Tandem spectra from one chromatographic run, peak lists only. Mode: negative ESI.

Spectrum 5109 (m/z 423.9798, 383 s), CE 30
202.0788   100%, 203.0866   48%, 240.9152   19%, 291.9388   18%, 78.9594   12%, 201.0713   8%, 290.9444   8%, 198.9057   7%
202.1021   5%, 330.9498   4%

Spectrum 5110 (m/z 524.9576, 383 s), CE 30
202.0788   100%, 278.8717   82%, 203.0869   45%, 260.8610   17%, 300.8528   16%, 201.0712   10%, 296.8826   7%, 78.9594   6%
279.8742   5%, 318.8652   5%

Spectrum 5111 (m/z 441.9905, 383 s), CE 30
202.0788   100%, 203.0862   54%, 136.9648   16%, 78.9593   13%, 201.0707   8%, 176.9358   6%, 96.9700   6%

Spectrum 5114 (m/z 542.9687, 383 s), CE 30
202.0788   100%, 278.8716   83%, 203.0864   55%, 296.8829   32%, 260.8625   12%, 201.0706   12%, 280.8705   9%, 279.8738   7%
300.8546   7%, 318.8649   5%, 78.9590   4%, 96.9701   4%, 302.8519   4%

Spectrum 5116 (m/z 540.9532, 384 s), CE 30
202.0788   100%, 203.0865   47%, 278.8712   39%, 296.8836   18%, 300.8533   11%, 201.0712   10%, 260.8613   8%, 78.9590   6%
96.9698   5%

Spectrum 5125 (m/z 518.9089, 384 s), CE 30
202.0788   100%, 278.8716   91%, 203.0861   55%, 296.8814   32%, 158.9253   17%, 260.8623   15%, 201.0716   9%, 176.9359   8%
78.9591   7%, 279.8717   6%, 224.0673   5%

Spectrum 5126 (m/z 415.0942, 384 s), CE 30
202.0788   100%, 203.0860   42%, 78.9590   24%, 96.9694   13%, 201.0711   6%, 162.8934   5%, 202.1022   5%

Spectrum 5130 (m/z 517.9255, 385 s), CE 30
202.0788   100%, 203.0859   49%, 278.8716   44%, 296.8824   16%, 158.9253   10%, 201.0708   9%, 260.8615   6%

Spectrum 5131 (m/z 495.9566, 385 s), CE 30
202.0788   100%, 203.0857   53%, 158.9251   25%, 176.9355   14%, 78.9594   9%, 201.0712   9%

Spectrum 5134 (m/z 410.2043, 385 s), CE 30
202.0788   100%, 203.0865   54%, 78.9594   9%, 201.0700   7%, 96.9697   6%, 374.8532   5%, 373.8566   5%

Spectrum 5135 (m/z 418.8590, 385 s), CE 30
202.0788   100%, 203.0863   51%, 278.8719   9%, 201.0711   7%, 78.9592   7%, 96.9698   6%

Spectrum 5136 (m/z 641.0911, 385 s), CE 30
202.0788   100%, 203.0864   46%, 201.0707   7%, 94.9970   6%

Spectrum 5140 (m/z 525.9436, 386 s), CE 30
202.0788   100%, 278.8716   77%, 203.0863   60%, 260.8603   14%, 201.0719   13%, 300.8542   11%, 279.8727   8%, 78.9592   6%
96.9704   4%

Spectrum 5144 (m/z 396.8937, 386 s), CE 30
202.0788   100%, 203.0860   61%, 78.9590   16%, 201.0708   8%, 258.8849   6%, 280.8714   5%

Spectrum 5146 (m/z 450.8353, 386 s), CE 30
202.0788   100%, 203.0863   50%, 78.9590   18%, 201.0714   9%, 96.9698   8%, 202.0551   6%

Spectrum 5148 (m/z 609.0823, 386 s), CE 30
253.0465   100%, 225.0517   49%, 271.0571   33%, 202.0788   22%, 305.0451   20%, 209.0569   18%, 165.0669   16%, 160.0074   15%
203.0860   10%, 227.0674   10%, 196.0250   9%, 303.0297   9%, 259.0397   8%, 181.0620   8%

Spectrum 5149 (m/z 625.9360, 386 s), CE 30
202.0788   100%, 203.0861   56%, 527.9543   19%, 201.0713   12%, 509.9485   11%, 545.9683   5%

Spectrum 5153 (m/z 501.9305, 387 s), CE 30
278.8717   100%, 296.8826   17%, 202.0788   16%, 158.9255   16%, 111.0089   9%, 203.0865   9%, 279.8732   7%, 78.9592   4%
260.8615   4%

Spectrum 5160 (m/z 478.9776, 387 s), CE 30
202.0788   100%, 158.9254   89%, 203.0864   60%, 176.9362   19%, 78.9595   14%, 256.9040   12%, 201.0707   10%, 238.8912   9%
346.0286   5%, 114.0619   4%, 222.0634   4%, 247.8382   4%

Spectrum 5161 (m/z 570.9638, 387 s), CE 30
202.0788   100%, 203.0862   45%, 527.9570   21%, 278.8722   12%, 201.0710   10%, 509.9479   10%, 296.8821   7%, 78.9589   6%
383.3031   4%

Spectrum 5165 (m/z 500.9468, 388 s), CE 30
278.8713   100%, 202.0788   87%, 203.0858   42%, 296.8824   19%, 260.8592   17%, 201.0693   6%, 158.9257   6%, 78.9591   5%

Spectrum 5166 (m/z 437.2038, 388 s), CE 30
202.0788   100%, 203.0864   52%, 78.9591   11%, 201.0710   9%, 338.8752   4%, 418.8032   4%

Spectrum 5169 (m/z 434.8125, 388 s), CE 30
202.0788   100%, 78.9591   53%, 203.0864   48%, 434.8151   18%, 416.8071   10%, 201.0719   9%, 336.8761   5%, 96.9693   5%
223.8008   4%, 318.8678   4%, 330.2592   4%

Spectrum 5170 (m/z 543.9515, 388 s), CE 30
202.0788   100%, 203.0867   49%, 278.8715   47%, 296.8813   19%, 260.8625   11%, 525.9407   9%, 201.0720   9%, 280.8736   5%
136.9641   5%, 138.8279   4%

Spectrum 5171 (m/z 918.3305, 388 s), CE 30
202.0788   100%, 203.0863   54%, 201.0725   8%, 202.1018   8%, 253.0946   7%, 271.1061   5%, 96.9697   5%, 223.8133   4%

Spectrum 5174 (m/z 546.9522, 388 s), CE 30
202.0788   100%, 203.0859   55%, 278.8715   15%, 201.0712   14%, 78.9593   7%, 296.8800   7%, 96.9695   5%, 289.8007   4%
528.9553   4%

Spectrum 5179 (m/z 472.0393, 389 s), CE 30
202.0788   100%, 203.0863   54%, 158.9258   15%, 201.0709   14%, 78.9594   14%, 176.9366   11%, 96.9696   7%, 53.9801   5%

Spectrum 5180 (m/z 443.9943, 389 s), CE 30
202.0788   100%, 203.0863   41%, 201.0712   15%, 78.9594   10%, 328.0078   9%, 96.9699   4%, 96.9604   4%

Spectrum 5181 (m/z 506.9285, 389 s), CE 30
202.0788   100%, 158.9254   64%, 203.0865   47%, 408.0117   18%, 78.9593   16%, 201.0708   9%, 176.9366   9%, 280.8714   8%
272.9544   7%, 506.9279   7%, 238.8909   7%, 426.0219   6%, 202.1020   6%, 488.9190   5%

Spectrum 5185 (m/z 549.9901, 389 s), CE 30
202.0788   100%, 203.0866   50%, 158.9259   9%, 176.9361   8%, 300.8526   7%, 256.9024   6%, 96.9699   5%, 78.9591   5%

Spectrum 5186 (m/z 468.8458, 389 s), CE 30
202.0788   100%, 203.0867   46%, 78.9592   16%, 96.9697   10%, 201.0715   10%, 414.8111   8%, 136.9648   5%, 432.8280   5%

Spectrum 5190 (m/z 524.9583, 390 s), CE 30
202.0788   100%, 203.0860   54%, 278.8712   35%, 201.0715   8%, 260.8607   6%, 300.8537   5%, 78.9592   4%

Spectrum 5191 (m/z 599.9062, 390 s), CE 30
202.0788   100%, 203.0864   54%, 278.8726   11%, 201.0713   9%, 358.8395   9%, 376.8493   8%, 202.0553   6%, 96.9695   4%

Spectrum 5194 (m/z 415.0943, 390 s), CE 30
202.0788   100%, 203.0864   56%, 78.9590   28%, 96.9697   16%, 201.0711   7%, 162.8939   7%, 202.1021   5%, 198.9837   5%

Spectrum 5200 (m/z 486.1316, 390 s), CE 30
202.0788   100%, 203.0863   54%, 78.9590   12%, 201.0710   10%, 96.9699   10%, 234.9138   5%

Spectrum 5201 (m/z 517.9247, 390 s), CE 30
202.0788   100%, 203.0864   45%, 278.8718   33%, 296.8834   14%, 201.0714   8%, 260.8621   5%, 174.9485   5%, 89.0246   5%

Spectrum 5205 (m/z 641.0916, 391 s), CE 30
202.0788   100%, 203.0863   51%, 201.0710   6%, 94.9971   6%, 202.1021   5%

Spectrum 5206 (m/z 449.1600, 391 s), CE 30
202.0788   100%, 203.0864   49%, 201.0701   9%, 78.9590   4%

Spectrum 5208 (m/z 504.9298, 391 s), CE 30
158.9254   100%, 408.0115   31%, 202.0788   25%, 278.8717   22%, 426.0219   18%, 78.9590   16%, 176.9361   16%, 203.0862   13%
272.9571   12%, 280.8698   11%, 504.9293   10%, 238.8928   7%, 374.8920   6%, 486.9223   6%

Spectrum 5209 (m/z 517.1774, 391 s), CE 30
202.0788   100%, 203.0861   57%, 278.8721   18%, 89.0243   11%, 201.0712   10%, 296.8818   9%, 101.0248   5%, 59.0138   5%
78.9592   5%

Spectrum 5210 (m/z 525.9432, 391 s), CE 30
202.0788   100%, 203.0862   51%, 278.8724   27%, 201.0708   13%, 260.8625   7%, 279.8722   5%, 300.8535   5%

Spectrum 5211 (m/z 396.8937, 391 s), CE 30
202.0788   100%, 203.0865   48%, 78.9593   10%, 201.0712   8%, 258.8856   5%

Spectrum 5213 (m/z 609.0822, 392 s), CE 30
253.0465   100%, 225.0517   44%, 271.0573   34%, 202.0788   27%, 305.0450   23%, 209.0565   19%, 165.0668   17%, 203.0864   14%
160.0073   14%, 303.0291   10%, 227.0677   9%, 181.0619   9%, 259.0395   8%, 196.0252   8%

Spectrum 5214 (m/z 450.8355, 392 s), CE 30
202.0788   100%, 203.0862   52%, 78.9592   17%, 201.0724   13%, 96.9700   9%, 414.8140   7%, 396.8941   4%

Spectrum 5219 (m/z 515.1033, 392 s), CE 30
202.0788   100%, 203.0866   47%, 224.0680   10%, 201.0726   7%, 78.9594   6%

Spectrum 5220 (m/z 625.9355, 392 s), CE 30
202.0788   100%, 203.0858   50%, 527.9564   14%, 201.0717   14%, 509.9509   9%

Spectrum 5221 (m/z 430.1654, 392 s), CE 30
202.0788   100%, 203.0862   54%, 201.0730   12%, 153.0666   6%, 116.9284   6%, 202.0552   6%, 78.9593   5%, 165.0679   5%
292.1285   4%

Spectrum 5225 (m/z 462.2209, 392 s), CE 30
202.0788   100%, 203.0858   61%, 145.0991   14%, 201.0710   9%, 96.9695   6%, 78.9592   6%

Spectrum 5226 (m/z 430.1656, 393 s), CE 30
202.0788   100%, 203.0863   57%, 116.9287   12%, 201.0715   11%, 153.0676   6%, 78.9591   5%

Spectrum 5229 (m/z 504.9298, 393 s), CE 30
202.0788   100%, 203.0860   53%, 158.9251   36%, 278.8711   25%, 504.9315   22%, 486.9214   14%, 201.0712   10%, 392.9034   10%
408.0112   9%, 374.8928   9%, 111.0091   7%, 78.9591   7%, 260.8618   7%, 296.8812   7%

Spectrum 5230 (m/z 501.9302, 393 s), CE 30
202.0788   100%, 278.8715   52%, 203.0864   45%, 111.0089   12%, 260.8603   12%, 201.0708   7%, 296.8825   7%, 158.9254   6%
78.9591   5%, 279.8724   4%, 96.9705   4%

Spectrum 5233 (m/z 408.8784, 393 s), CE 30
372.8570   100%, 96.9695   51%, 78.9590   51%, 202.0788   39%, 174.9469   22%, 203.0865   19%, 373.8569   11%, 156.8949   10%
294.8808   9%, 292.8918   8%, 119.0167   5%

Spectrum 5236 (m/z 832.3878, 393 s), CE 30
202.0788   100%, 203.0866   56%, 201.0721   10%, 202.1020   5%

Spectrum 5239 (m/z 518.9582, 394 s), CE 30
202.0788   100%, 203.0862   56%, 278.8720   31%, 296.8830   12%, 201.0709   9%, 260.8621   6%, 78.9593   6%, 158.9255   4%

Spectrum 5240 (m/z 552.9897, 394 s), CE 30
202.0788   100%, 203.0862   56%, 201.0714   8%, 202.0551   6%, 158.9248   6%, 96.9695   5%

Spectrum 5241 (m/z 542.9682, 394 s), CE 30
202.0788   100%, 203.0863   55%, 278.8713   19%, 201.0711   10%, 296.8828   9%, 202.1022   5%, 78.9592   5%

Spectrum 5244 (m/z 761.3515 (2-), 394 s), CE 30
202.0788   100%, 203.0866   54%, 201.0722   11%, 623.3217   5%, 1500.2472   5%

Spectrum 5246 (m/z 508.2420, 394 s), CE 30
202.0788   100%, 203.0864   41%, 201.0717   7%

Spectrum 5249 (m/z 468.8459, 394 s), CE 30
202.0788   100%, 203.0861   48%, 78.9592   18%, 96.9699   11%, 201.0717   8%, 432.8271   7%, 202.1022   6%, 414.8164   4%

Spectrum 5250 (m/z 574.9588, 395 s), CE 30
202.0788   100%, 203.0860   51%, 96.9699   7%, 201.0713   5%, 278.8708   4%

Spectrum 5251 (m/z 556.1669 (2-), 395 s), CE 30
202.0788   100%, 203.0858   49%, 201.0718   9%, 202.1020   5%, 339.2010   5%, 128.0359   4%

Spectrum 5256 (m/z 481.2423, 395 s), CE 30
202.0788   100%, 203.0856   48%, 158.9255   40%, 201.0707   8%, 96.9697   7%, 78.9589   6%, 383.9992   6%, 402.0094   5%
176.9361   5%

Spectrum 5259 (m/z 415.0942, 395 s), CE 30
202.0788   100%, 203.0861   48%, 78.9590   33%, 96.9698   18%, 162.8941   10%, 201.0709   9%, 202.1021   6%, 198.9833   5%

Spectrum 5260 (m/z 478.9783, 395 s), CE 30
202.0788   100%, 203.0862   56%, 158.9253   25%, 201.0708   11%, 256.9002   5%, 78.9594   5%, 176.9365   5%, 202.0554   5%

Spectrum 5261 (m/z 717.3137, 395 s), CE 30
202.0788   100%, 203.0859   49%, 201.0711   10%, 202.0552   6%, 202.1017   5%

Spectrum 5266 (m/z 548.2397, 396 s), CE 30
202.0788   100%, 203.0864   53%, 201.0708   10%, 202.1020   6%, 78.9590   5%, 96.9702   4%

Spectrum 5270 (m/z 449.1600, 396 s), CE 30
202.0788   100%, 203.0863   53%, 201.0709   7%, 249.1254   5%, 78.9595   5%

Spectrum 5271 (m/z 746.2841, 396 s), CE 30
202.0788   100%, 203.0861   56%, 179.0573   14%, 201.0714   10%, 383.1206   7%, 78.9595   6%, 221.0661   6%, 586.1970   6%
96.9706   4%

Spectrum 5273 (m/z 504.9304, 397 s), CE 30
158.9253   100%, 408.0114   32%, 202.0788   27%, 78.9591   18%, 176.9361   17%, 278.8717   16%, 203.0860   16%, 426.0216   15%
272.9574   11%, 504.9302   9%, 96.9697   8%, 238.8923   8%, 280.8702   7%, 486.9186   7%

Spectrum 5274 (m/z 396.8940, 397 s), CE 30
202.0788   100%, 203.0866   42%, 78.9589   18%, 201.0707   10%, 258.8842   8%, 378.8917   6%, 202.1021   6%, 276.8969   5%
378.8327   5%

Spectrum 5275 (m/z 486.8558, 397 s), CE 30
202.0788   100%, 203.0863   55%, 78.9592   12%, 96.9699   10%, 201.0710   7%, 202.0552   7%, 202.1022   6%, 370.8694   6%
432.8257   6%

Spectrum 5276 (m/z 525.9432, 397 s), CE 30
202.0788   100%, 203.0859   51%, 278.8718   24%, 201.0704   11%, 260.8623   9%, 78.9593   5%

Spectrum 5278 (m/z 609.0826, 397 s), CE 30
253.0466   100%, 225.0518   43%, 271.0573   35%, 202.0788   24%, 305.0450   22%, 209.0568   19%, 160.0075   14%, 165.0668   13%
203.0865   11%, 303.0294   11%, 227.0676   9%, 181.0619   8%, 196.0251   8%, 259.0405   7%

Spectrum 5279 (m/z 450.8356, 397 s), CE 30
202.0788   100%, 203.0863   43%, 78.9590   20%, 201.0715   9%, 96.9701   6%, 414.8132   5%

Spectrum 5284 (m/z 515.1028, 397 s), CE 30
202.0788   100%, 203.0863   52%, 224.0678   9%, 201.0714   9%, 78.9593   8%, 180.0779   4%

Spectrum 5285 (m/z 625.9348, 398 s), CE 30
202.0788   100%, 203.0861   46%, 527.9584   12%, 201.0715   10%, 509.9528   6%, 202.0552   6%

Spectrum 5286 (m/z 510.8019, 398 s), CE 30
202.0788   100%, 203.0865   52%, 78.9592   11%, 201.0715   9%, 96.9696   6%, 174.9466   5%, 158.9246   5%

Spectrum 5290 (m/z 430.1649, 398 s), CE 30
202.0788   100%, 203.0861   54%, 201.0712   10%, 153.0672   7%, 165.0673   7%, 116.9285   6%, 202.0553   6%, 78.9591   6%
412.8232   5%, 292.1288   4%, 126.0572   4%

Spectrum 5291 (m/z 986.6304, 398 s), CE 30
202.0788   100%, 203.0861   47%, 201.0709   6%, 128.0365   4%

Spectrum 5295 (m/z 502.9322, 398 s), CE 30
202.0788   100%, 203.0865   54%, 111.0087   28%, 278.8713   23%, 158.9256   12%, 201.0710   9%, 176.9356   4%, 260.8632   4%

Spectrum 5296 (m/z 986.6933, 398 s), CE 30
202.0788   100%, 203.0866   77%, 201.0727   20%, 851.7266   9%, 703.8521   8%, 632.7343   8%

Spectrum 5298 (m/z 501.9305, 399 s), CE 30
278.8716   100%, 111.0087   52%, 202.0788   50%, 203.0860   22%, 296.8828   18%, 158.9254   16%, 78.9591   13%, 96.9698   10%
279.8716   8%, 201.0707   6%, 176.9366   5%, 197.0937   5%, 260.8627   4%, 280.8683   4%

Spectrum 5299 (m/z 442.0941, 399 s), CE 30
202.0788   100%, 203.0865   53%, 78.9590   19%, 201.0708   14%, 96.9697   9%

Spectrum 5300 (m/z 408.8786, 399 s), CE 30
202.0788   100%, 203.0862   53%, 372.8568   47%, 96.9696   28%, 78.9590   19%, 201.0714   11%, 174.9474   11%, 156.8947   7%
373.8572   6%, 202.0551   6%, 292.8913   4%

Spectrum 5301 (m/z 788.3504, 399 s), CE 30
202.0788   100%, 203.0863   57%, 201.0718   8%

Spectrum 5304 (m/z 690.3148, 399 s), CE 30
202.0788   100%, 203.0860   49%, 201.0715   10%, 202.1023   6%

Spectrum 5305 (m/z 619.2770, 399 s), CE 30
202.0788   100%, 203.0863   56%, 201.0706   8%

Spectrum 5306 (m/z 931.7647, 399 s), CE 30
202.0788   100%, 203.0861   49%, 201.0715   8%, 202.1021   6%, 128.0356   5%

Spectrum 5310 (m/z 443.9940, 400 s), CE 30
202.0788   100%, 203.0865   55%, 78.9592   7%, 201.0719   7%, 96.9699   6%

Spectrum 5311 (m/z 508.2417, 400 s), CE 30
202.0788   100%, 203.0863   45%, 201.0714   9%

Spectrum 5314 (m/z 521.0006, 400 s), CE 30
202.0788   100%, 203.0862   61%, 201.0708   12%, 158.9255   9%, 176.9361   6%, 202.0556   6%

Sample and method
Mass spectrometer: Thermo Orbitrap Exploris 120
Run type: pooled QC
This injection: chromatography: HILIC; ACQUITY UPLC BEH Amide (150 x 2.1 mm, 1.7 μm); material: Tumor cells
Data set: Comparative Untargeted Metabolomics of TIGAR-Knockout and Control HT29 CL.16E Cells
